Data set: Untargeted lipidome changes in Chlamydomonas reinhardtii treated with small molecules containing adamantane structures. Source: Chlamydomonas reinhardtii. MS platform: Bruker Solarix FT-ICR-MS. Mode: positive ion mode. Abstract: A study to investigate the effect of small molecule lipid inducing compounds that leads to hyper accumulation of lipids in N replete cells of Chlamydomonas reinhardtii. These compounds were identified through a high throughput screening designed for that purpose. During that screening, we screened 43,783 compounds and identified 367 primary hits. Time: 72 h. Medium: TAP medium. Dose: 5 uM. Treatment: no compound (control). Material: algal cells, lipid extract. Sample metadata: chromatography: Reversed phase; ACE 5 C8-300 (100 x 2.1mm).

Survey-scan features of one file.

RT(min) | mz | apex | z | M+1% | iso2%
23.57 | 1484.938 | 4.9e6 | 1 | 85 | 44
23.57 | 738.432 | 4.0e6 | 1 | 56 | -
23.57 | 382.241 | 3.8e6 | 2 | 40 | -
23.57 | 764.360 | 3.1e6 | 1 | 46 | -
23.57 | 1873.026 | 2.2e6 | - | - | -
23.57 | 797.554 | 2.1e6 | - | - | -
23.57 | 873.407 | 2.1e6 | - | - | -
23.57 | 1871.026 | 2.0e6 | - | - | -
23.58 | 812.568 | 8.9e6 | 1 | 56 | -
23.58 | 873.533 | 7.1e6 | - | - | -
23.58 | 871.334 | 5.6e6 | - | - | -
23.58 | 1510.964 | 5.2e6 | 1 | 91 | 46
23.58 | 251.848 | 2.7e6 | - | - | -
23.58 | 948.467 | 2.6e6 | - | - | -
23.58 | 188.884 | 2.5e6 | - | - | -
23.58 | 378.266 | 2.5e6 | - | - | -
23.58 | 2005.058 | 2.5e6 | - | - | -
23.58 | 575.461 | 2.0e6 | - | - | -
23.59 | 377.292 | 1.0e7 | 2 | 28 | -
23.59 | 251.516 | 8.3e6 | 3 | 24 | -
23.59 | 575.493 | 7.6e6 | 1 | 43 | -
23.59 | 812.526 | 7.5e6 | 1 | 53 | -
23.59 | 765.505 | 7.2e6 | 1 | 32 | -
23.59 | 917.527 | 7.0e6 | - | - | -
23.59 | 738.466 | 6.9e6 | 1 | 47 | -
23.59 | 251.508 | 6.8e6 | 3 | 51 | -
23.59 | 188.638 | 6.4e6 | - | - | -
23.59 | 377.238 | 6.0e6 | 2 | 55 | -
23.59 | 1732.863 | 5.7e6 | - | - | -
23.59 | 188.634 | 5.6e6 | - | - | -
23.59 | 251.525 | 5.5e6 | 3 | 28 | -
23.59 | 251.535 | 5.5e6 | - | - | -
23.59 | 948.534 | 4.3e6 | 1 | 55 | -
23.59 | 2003.010 | 3.7e6 | - | - | -
23.59 | 1731.511 | 3.3e6 | 3 | 225 | -
23.59 | 188.643 | 3.3e6 | - | - | -
23.59 | 839.428 | 2.9e6 | - | - | -
23.59 | 840.494 | 2.4e6 | - | - | -
23.59 | 646.905 | 2.1e6 | - | - | -
23.59 | 251.836 | 2.1e6 | - | - | -
23.59 | 970.574 | 2.1e6 | 1 | 84 | -
23.60 | 886.509 | 8.6e6 | - | - | -
23.60 | 1932.193 | 5.5e6 | - | - | -
23.60 | 908.575 | 5.4e6 | 1 | 54 | -
23.60 | 1639.704 | 3.6e6 | 1 | 99 | 71
23.60 | 1639.435 | 3.5e6 | 1 | 110 | -
23.60 | 1109.552 | 3.2e6 | - | - | -
23.60 | 419.788 | 3.0e6 | 2 | 52 | -
23.60 | 1785.621 | 3.0e6 | 1 | 140 | -
23.60 | 1944.773 | 2.7e6 | - | - | -
23.60 | 951.538 | 2.6e6 | - | - | -
23.60 | 1729.682 | 2.6e6 | - | - | -
23.60 | 1509.038 | 2.5e6 | - | - | -
23.60 | 823.973 | 2.2e6 | 2 | 79 | -
23.60 | 820.002 | 2.0e6 | 2 | 113 | -
23.60 | 298.157 | 2.0e6 | - | - | -
23.61 | 1729.995 | 1.0e7 | 1 | 119 | -
23.61 | 251.542 | 5.0e6 | 3 | 50 | -
23.61 | 908.516 | 4.1e6 | 1 | 47 | -
23.61 | 251.529 | 2.9e6 | - | - | -
23.61 | 1668.968 | 2.1e6 | - | - | -
23.62 | 1630.947 | 1.1e7 | 1 | 122 | 84
23.62 | 1652.006 | 9.8e6 | 1 | 28 | -
23.62 | 1621.986 | 8.0e6 | 1 | 75 | 41
23.62 | 823.658 | 6.0e6 | 2 | 127 | -
23.62 | 1732.512 | 3.9e6 | 1 | 81 | -
23.62 | 873.560 | 3.5e6 | - | - | -
23.62 | 948.565 | 3.4e6 | - | - | -
23.62 | 1687.098 | 3.4e6 | 1 | 95 | 66
23.62 | 297.842 | 3.2e6 | - | - | -
23.62 | 1923.905 | 2.9e6 | - | - | -
23.62 | 823.403 | 2.8e6 | 2 | 123 | -
23.62 | 549.140 | 2.6e6 | 3 | 122 | -
23.62 | 747.501 | 2.5e6 | - | - | -
23.62 | 947.561 | 2.3e6 | - | - | -
23.62 | 823.482 | 2.1e6 | 1 | 82 | -
23.63 | 1681.059 | 6.0e6 | 1 | 98 | 55
23.63 | 1705.047 | 5.8e6 | 1 | 168 | -
23.63 | 1736.108 | 3.8e6 | 1 | 37 | -
23.63 | 297.856 | 2.7e6 | - | - | -
23.63 | 1655.035 | 2.5e6 | 1 | 92 | -
23.63 | 979.340 | 2.3e6 | - | - | -
23.63 | 755.658 | 2.1e6 | - | - | -
23.64 | 1785.859 | 1.0e7 | - | - | -
23.64 | 251.519 | 4.5e6 | - | - | -
23.64 | 897.507 | 3.8e6 | - | - | -
23.65 | 446.797 | 3.3e6 | 2 | 64 | -
23.65 | 1765.015 | 2.7e6 | - | - | -
23.67 | 1735.098 | 9.0e6 | - | - | -
23.67 | 1789.853 | 5.9e6 | - | - | -
23.67 | 377.283 | 4.8e6 | - | - | -
23.67 | 1872.964 | 4.7e6 | - | - | -
23.67 | 978.339 | 3.1e6 | - | - | -
23.67 | 981.563 | 2.7e6 | - | - | -
23.67 | 1669.965 | 2.3e6 | 1 | 73 | -
23.68 | 980.604 | 7.6e6 | - | - | -
23.68 | 823.523 | 7.6e6 | 2 | 118 | -
23.68 | 377.296 | 3.9e6 | 2 | 39 | -
23.68 | 1647.590 | 2.5e6 | - | - | -
23.69 | 1809.893 | 9.4e6 | 1 | 130 | 101
23.69 | 467.809 | 6.8e6 | 2 | 29 | -
23.69 | 937.582 | 3.7e6 | - | - | -
23.69 | 1648.326 | 3.2e6 | 1 | 69 | -
23.69 | 1110.553 | 2.7e6 | - | - | -
23.69 | 825.162 | 2.4e6 | - | - | -
23.70 | 311.530 | 5.6e6 | 3 | 52 | -
23.70 | 233.651 | 3.7e6 | - | - | -
23.70 | 311.538 | 3.2e6 | 3 | 58 | -
23.70 | 311.542 | 2.7e6 | 3 | 55 | -
23.70 | 233.656 | 2.6e6 | - | - | -
23.70 | 311.521 | 2.4e6 | 3 | 54 | -
23.70 | 1650.200 | 2.3e6 | - | - | -
23.70 | 1851.882 | 2.2e6 | - | - | -
23.70 | 311.556 | 2.2e6 | - | - | -
23.71 | 1873.943 | 4.1e6 | - | - | -
23.71 | 1002.676 | 3.7e6 | 1 | 59 | -
23.71 | 1647.258 | 3.6e6 | 1 | 117 | 80
23.71 | 1809.414 | 3.5e6 | - | - | -
23.71 | 2004.075 | 3.3e6 | - | - | -
23.71 | 939.575 | 2.1e6 | 1 | 52 | -
23.71 | 647.073 | 2.0e6 | - | - | -
23.71 | 1778.678 | 2.0e6 | - | - | -
23.71 | 1648.593 | 1.9e6 | - | - | -
23.72 | 1851.010 | 5.0e6 | 1 | 106 | -
23.72 | 1811.424 | 3.4e6 | 1 | 53 | -
23.72 | 1087.403 | 2.7e6 | 1 | 74 | -
23.72 | 1657.050 | 2.2e6 | 1 | 82 | -
23.73 | 1851.157 | 3.9e6 | 1 | 115 | 61
23.73 | 1923.978 | 3.0e6 | - | - | -
23.73 | 311.546 | 2.7e6 | 3 | 55 | -
23.73 | 1002.569 | 2.6e6 | 1 | 61 | -
23.73 | 2002.046 | 2.4e6 | - | - | -
23.73 | 1087.458 | 1.9e6 | - | - | -
23.74 | 754.596 | 6.2e6 | 1 | 50 | -
23.74 | 1813.895 | 2.4e6 | - | - | -
23.75 | 1940.639 | 4.6e6 | - | - | -
23.75 | 1810.421 | 4.1e6 | - | - | -
23.75 | 754.650 | 2.6e6 | - | - | -
23.75 | 1684.070 | 2.3e6 | - | - | -
23.77 | 1615.949 | 8.2e6 | 1 | 110 | 74
23.77 | 1936.447 | 6.0e6 | - | - | -
23.77 | 1872.070 | 4.5e6 | - | - | -
23.77 | 1871.657 | 1.9e6 | - | - | -
23.78 | 980.565 | 5.9e6 | - | - | -
23.78 | 1932.272 | 5.4e6 | - | - | -
23.78 | 740.523 | 3.0e6 | 1 | 36 | -
23.78 | 970.508 | 2.3e6 | - | - | -
23.79 | 647.042 | 2.6e6 | - | - | -
23.80 | 796.571 | 7.7e6 | 1 | 52 | -
23.80 | 1671.992 | 3.8e6 | 1 | 106 | 78
23.80 | 918.463 | 3.8e6 | - | - | -
23.80 | 1763.993 | 2.3e6 | 1 | 124 | -
23.81 | 887.536 | 3.2e6 | - | - | -
23.81 | 796.505 | 2.7e6 | - | - | -
23.81 | 796.451 | 2.1e6 | 1 | 52 | -
23.82 | 1087.527 | 6.9e6 | 1 | 83 | -
23.82 | 766.474 | 2.7e6 | 1 | 49 | -
23.82 | 766.427 | 2.5e6 | 1 | 41 | -
23.82 | 577.482 | 2.2e6 | - | - | -
23.82 | 1087.303 | 2.1e6 | - | - | -
23.83 | 796.533 | 3.2e6 | - | - | -
23.83 | 1781.973 | 3.2e6 | - | - | -
23.83 | 678.513 | 1.9e6 | - | - | -
23.84 | 766.539 | 7.9e6 | 1 | 46 | -
23.84 | 647.084 | 2.6e6 | - | - | -
23.84 | 646.617 | 2.1e6 | - | - | -
23.84 | 963.549 | 1.9e6 | - | - | -
23.85 | 917.553 | 6.8e6 | 1 | 65 | 24
23.85 | 1928.116 | 4.3e6 | - | - | -
23.85 | 917.389 | 4.1e6 | 1 | 64 | 20
23.85 | 1642.458 | 3.4e6 | 1 | 64 | 37
23.86 | 442.751 | 2.1e6 | 2 | 61 | -
23.88 | 886.500 | 8.4e6 | 1 | 29 | -
23.88 | 970.598 | 3.0e6 | - | - | -
23.89 | 1089.531 | 3.0e6 | - | - | -
23.89 | 1777.370 | 2.2e6 | 1 | 121 | 100
23.89 | 1109.616 | 2.0e6 | - | - | -
23.90 | 885.376 | 7.3e6 | 1 | 60 | 19
23.90 | 1932.221 | 5.5e6 | - | - | -
23.90 | 1088.460 | 2.0e6 | 1 | 52 | -
23.91 | 1871.772 | 4.6e6 | 1 | 91 | 57
23.91 | 442.734 | 4.2e6 | 2 | 56 | -
23.91 | 1780.764 | 2.2e6 | - | - | -
23.92 | 893.233 | 7.0e6 | 1 | 65 | -
23.92 | 897.491 | 5.9e6 | - | - | -
23.92 | 297.878 | 3.7e6 | 3 | 73 | -
23.92 | 1642.769 | 3.1e6 | - | - | -
23.92 | 981.545 | 2.2e6 | - | - | -
23.92 | 446.837 | 2.2e6 | 2 | 65 | -
23.93 | 297.844 | 6.7e6 | - | - | -
23.93 | 2002.910 | 2.9e6 | - | - | -
23.93 | 1871.380 | 2.9e6 | 1 | 98 | 78
23.94 | 1870.924 | 6.4e6 | 1 | 147 | -
23.94 | 893.165 | 4.3e6 | - | - | -
23.94 | 1779.767 | 3.6e6 | - | - | -
23.94 | 647.048 | 2.2e6 | - | - | -
23.95 | 897.433 | 6.1e6 | - | - | -
23.95 | 894.666 | 5.5e6 | 1 | 41 | -
23.95 | 596.151 | 2.0e6 | - | - | -
23.96 | 223.381 | 5.9e6 | - | - | -
